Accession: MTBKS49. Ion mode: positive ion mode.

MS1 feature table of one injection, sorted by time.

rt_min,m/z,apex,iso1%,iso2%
18.36,156.963,3.5e1,-,-
18.36,281.046,3.4e1,-,-
18.36,144.971,3.3e1,-,-
18.36,285.888,3.1e1,-,-
18.37,256.853,7.7e1,-,-
18.37,376.833,3.2e1,-,-
18.37,116.949,3.1e1,-,-
18.38,380.832,1.2e2,-,-
18.38,177.053,3.5e1,-,-
18.38,382.833,1.3e2,-,-
18.39,487.734,6.3e1,-,-
18.39,340.803,3.3e1,-,-
18.40,341.808,5.1e1,-,-
18.40,263.855,4.8e1,-,-
18.40,343.808,4.5e1,-,-
18.41,259.848,9.4e1,-,-
18.41,490.744,5.1e1,-,-
18.41,185.983,3.6e1,-,-
18.41,347.806,3.3e1,-,-
18.41,338.805,3.2e1,-,-
18.42,297.868,3.6e1,-,-
18.43,383.832,1.1e2,-,-
18.43,379.829,5.8e1,-,-
18.43,378.829,5.7e1,-,-
18.43,491.740,5.3e1,-,-
18.43,302.846,3.7e1,-,-
18.43,116.954,3.4e1,-,-
18.43,261.857,5.5e1,-,-
18.43,488.728,5.2e1,-,-
18.43,125.963,4.9e1,-,-
18.43,405.738,4.2e1,-,-
18.44,381.831,7.5e1,-,-
18.44,147.934,5.7e1,-,-
18.44,298.854,4.5e1,-,-
18.46,384.831,1.0e2,-,-
18.46,345.805,4.5e1,-,-
18.46,403.739,4.1e1,-,-
18.46,177.048,3.8e1,-,-
18.46,281.043,3.7e1,-,-
18.46,299.870,3.3e1,-,-
18.47,484.731,3.3e1,-,-
18.48,253.849,5.5e1,-,-
18.48,486.734,4.0e1,-,-
18.49,387.829,3.3e1,-,-
18.50,255.851,4.4e1,-,-
18.53,246.856,8.4e1,-,-
18.53,256.846,4.9e1,-,-
18.53,112.956,3.0e1,-,-
18.54,297.073,4.7e1,-,-
18.54,493.725,3.9e1,-,-
18.54,185.983,3.3e1,-,-
18.55,386.834,8.1e1,-,-
18.55,344.807,4.2e1,-,-
18.55,178.987,3.1e1,-,-
18.57,493.736,4.6e1,-,-
18.57,405.752,3.8e1,-,-
18.57,404.736,3.2e1,-,-
18.57,301.852,3.1e1,-,-
18.58,256.854,3.9e1,-,-
18.59,147.939,6.5e1,-,-
18.59,248.858,3.5e1,-,-
18.59,401.738,3.2e1,-,-
18.60,488.735,5.2e1,-,-
18.60,156.966,3.4e1,-,-
18.60,407.746,3.3e1,-,-
18.61,263.862,3.6e1,-,-
18.61,223.062,3.0e1,-,-
18.62,281.047,3.6e1,-,-
18.62,345.893,3.3e1,-,-
18.64,403.745,3.1e1,-,-
18.65,340.809,3.0e1,-,-
18.65,382.831,1.1e2,-,-
18.65,399.736,3.3e1,-,-
18.65,188.973,3.2e1,-,-
18.67,489.739,4.8e1,-,-
18.67,144.958,3.4e1,-,-
18.68,341.806,6.1e1,-,-
18.68,287.878,5.0e1,-,-
18.68,388.830,3.5e1,-,-
18.69,142.988,6.7e1,-,-
18.70,340.812,3.3e1,-,-
18.71,385.830,7.1e1,-,-
18.71,487.741,5.5e1,-,-
18.71,248.855,3.1e1,-,-
18.71,259.851,5.9e1,-,-
18.71,149.931,5.1e1,-,-
18.71,161.967,4.4e1,-,-
18.71,117.977,3.3e1,-,-
18.72,490.734,4.9e1,-,-
18.72,377.828,4.7e1,-,-
18.72,300.855,4.3e1,-,-
18.72,140.948,4.2e1,-,-
18.72,486.738,3.3e1,-,-
18.73,343.810,4.9e1,-,-
18.74,118.942,6.1e1,-,-
18.74,488.738,4.6e1,-,-
18.74,183.965,3.3e1,-,-
18.75,186.977,1.1e2,-,-
18.76,339.809,5.5e1,-,-
18.76,177.049,3.6e1,-,-
18.76,483.723,3.2e1,-,-
18.76,130.964,7.9e1,-,-
18.76,337.806,3.2e1,-,-
18.77,261.854,3.2e1,-,-
18.77,253.846,3.0e1,-,-
18.77,377.834,3.0e1,-,-
18.78,386.833,7.0e1,-,-
18.78,493.732,4.5e1,-,-
18.78,340.806,3.3e1,-,-
18.79,490.728,4.7e1,-,-
18.80,489.745,5.6e1,-,-
18.80,177.052,3.4e1,-,-
18.81,384.832,7.4e1,-,-
18.81,149.933,4.4e1,-,-
18.81,485.729,3.8e1,-,-
18.81,188.972,3.0e1,-,-
18.82,258.876,4.5e1,-,-
18.82,223.061,3.8e1,-,-
18.83,339.805,5.5e1,-,-
18.84,297.076,6.6e1,-,-
18.84,342.803,5.3e1,-,-
18.85,185.984,4.6e1,-,-
18.85,378.838,3.7e1,-,-
18.85,117.931,3.3e1,-,-
18.87,381.830,4.6e1,-,-
18.87,487.742,4.8e1,-,-
18.87,161.965,3.8e1,-,-
18.88,256.855,3.0e1,-,-
18.90,253.852,3.6e1,-,-
18.90,337.808,3.0e1,-,-
18.91,345.804,5.3e1,-,-
18.93,382.831,7.2e1,-,-
18.93,489.736,4.6e1,-,-
18.93,117.934,4.2e1,-,-
18.93,281.044,5.2e1,-,-
18.93,344.807,4.2e1,-,-
18.95,281.047,4.6e1,-,-
18.95,487.734,4.4e1,-,-
18.96,342.810,4.6e1,-,-
18.96,117.931,4.4e1,-,-
18.96,488.735,4.1e1,-,-
18.96,177.051,3.4e1,-,-
18.96,144.959,3.4e1,-,-
18.98,403.731,3.1e1,-,-
18.99,347.801,3.2e1,-,-
19.00,345.807,4.0e1,-,-
19.02,341.808,6.3e1,-,-
19.02,339.809,5.0e1,-,-
19.02,147.950,4.7e1,-,-
19.02,138.968,3.3e1,-,-
19.03,302.848,3.1e1,-,-
19.04,386.833,5.1e1,-,-
19.04,116.954,5.2e1,-,-
19.04,147.929,3.8e1,-,-
19.05,297.075,6.8e1,-,-
19.05,144.964,3.7e1,-,-
19.05,337.812,3.0e1,-,-
19.06,297.078,7.0e1,-,-
19.06,223.061,3.8e1,-,-
19.06,258.879,3.7e1,-,-
19.07,156.967,3.0e1,-,-
19.09,147.939,7.3e1,-,-
19.09,341.806,6.0e1,-,-
19.09,223.058,3.9e1,-,-
19.09,489.741,3.5e1,-,-
19.10,388.831,3.7e1,-,-
19.11,490.730,3.7e1,-,-
19.13,488.726,3.5e1,-,-
19.15,258.872,4.4e1,-,-
19.15,135.943,3.2e1,-,-
19.15,342.808,4.6e1,-,-
19.15,183.961,3.0e1,-,-
19.16,378.834,3.2e1,-,-
19.17,117.977,3.1e1,-,-
19.18,118.942,4.2e1,-,-
19.19,281.046,5.2e1,-,-
19.19,161.969,4.6e1,-,-
19.20,142.989,7.2e1,-,-
19.20,117.958,3.8e1,-,-
19.20,258.867,4.2e1,-,-
19.22,117.981,3.1e1,-,-
19.23,384.830,5.8e1,-,-
19.23,137.960,4.7e1,-,-
19.24,145.925,5.6e1,-,-
19.24,187.972,3.0e1,-,-
19.25,339.806,4.3e1,-,-
19.25,146.953,3.6e1,-,-
19.26,142.959,6.2e1,-,-
19.26,281.041,4.4e1,-,-
19.26,388.839,3.6e1,-,-
19.26,487.733,3.4e1,-,-
19.26,147.940,7.4e1,-,-
19.26,177.049,3.7e1,-,-
19.26,340.806,3.5e1,-,-
19.27,344.804,4.4e1,-,-
19.27,137.963,4.1e1,-,-
19.28,297.072,6.2e1,-,-
19.29,490.733,3.1e1,-,-
19.30,339.810,4.9e1,-,-
19.30,185.981,3.8e1,-,-
19.32,297.077,7.9e1,-,-
19.33,146.949,3.6e1,-,-
19.34,491.741,3.4e1,-,-
19.36,144.960,4.6e1,-,-
19.36,342.803,4.1e1,-,-
19.36,377.823,3.5e1,-,-
19.37,183.961,3.2e1,-,-
19.37,185.985,3.4e1,-,-
19.37,490.732,3.2e1,-,-
19.39,386.835,4.1e1,-,-
19.39,343.803,3.9e1,-,-
19.40,493.731,3.3e1,-,-
19.41,177.049,3.7e1,-,-
19.42,146.954,3.8e1,-,-
